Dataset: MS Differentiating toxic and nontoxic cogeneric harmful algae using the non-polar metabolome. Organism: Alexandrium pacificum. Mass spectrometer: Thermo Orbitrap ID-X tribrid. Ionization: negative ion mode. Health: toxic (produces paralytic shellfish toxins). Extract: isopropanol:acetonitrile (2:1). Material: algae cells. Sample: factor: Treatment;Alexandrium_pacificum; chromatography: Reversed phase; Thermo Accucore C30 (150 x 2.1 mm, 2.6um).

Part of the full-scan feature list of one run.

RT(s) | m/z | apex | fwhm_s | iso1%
270 | 821.724 | 1.3e5 | 14 | -
270 | 721.599 | 1.3e5 | 6 | -
270 | 744.519 | 1.3e5 | 3 | -
270 | 647.444 | 7.7e5 | 4 | 55
270 | 530.431 | 3.1e5 | 4 | -
270 | 903.636 | 2.4e5 | 4 | 65
270 | 719.619 | 2.2e5 | 15 | -
270 | 892.541 | 1.9e5 | 3 | -
270 | 765.662 | 1.5e5 | 8 | 70
270 | 504.355 | 1.4e5 | 3 | -
271 | 771.451 | 2.7e5 | 3 | 37
271 | 173.436 | 2.5e5 | 3 | -
271 | 849.719 | 2.2e5 | 7 | -
271 | 723.651 | 1.9e5 | 7 | 43
271 | 581.515 | 1.9e5 | 13 | -
271 | 1254.968 | 1.9e5 | 3 | -
271 | 675.593 | 1.9e5 | 16 | -
271 | 679.615 | 1.9e5 | 5 | -
271 | 765.483 | 1.8e5 | 11 | -
271 | 339.326 | 1.6e5 | 3 | -
271 | 805.693 | 1.5e5 | 13 | 76
271 | 808.676 | 1.5e5 | 4 | -
271 | 820.712 | 1.4e5 | 3 | -
271 | 747.687 | 1.4e5 | 20 | -
271 | 993.650 | 1.4e5 | 7 | -
271 | 933.539 | 1.4e5 | 5 | -
271 | 734.639 | 1.3e5 | 9 | -
271 | 833.688 | 1.3e5 | 7 | -
271 | 763.609 | 1.3e5 | 6 | -
272 | 631.458 | 6.4e5 | 5 | 52
272 | 481.463 | 5.8e5 | 9 | 35
272 | 735.651 | 4.5e5 | 12 | 53
272 | 293.176 | 4.1e5 | 29 | 28
272 | 679.624 | 2.8e5 | 8 | -
272 | 679.588 | 2.8e5 | 4 | -
272 | 1271.956 | 2.2e5 | 5 | -
272 | 775.682 | 2.2e5 | 10 | 44
272 | 1243.935 | 1.9e5 | 4 | -
272 | 751.646 | 1.9e5 | 12 | -
272 | 829.563 | 1.7e5 | 4 | -
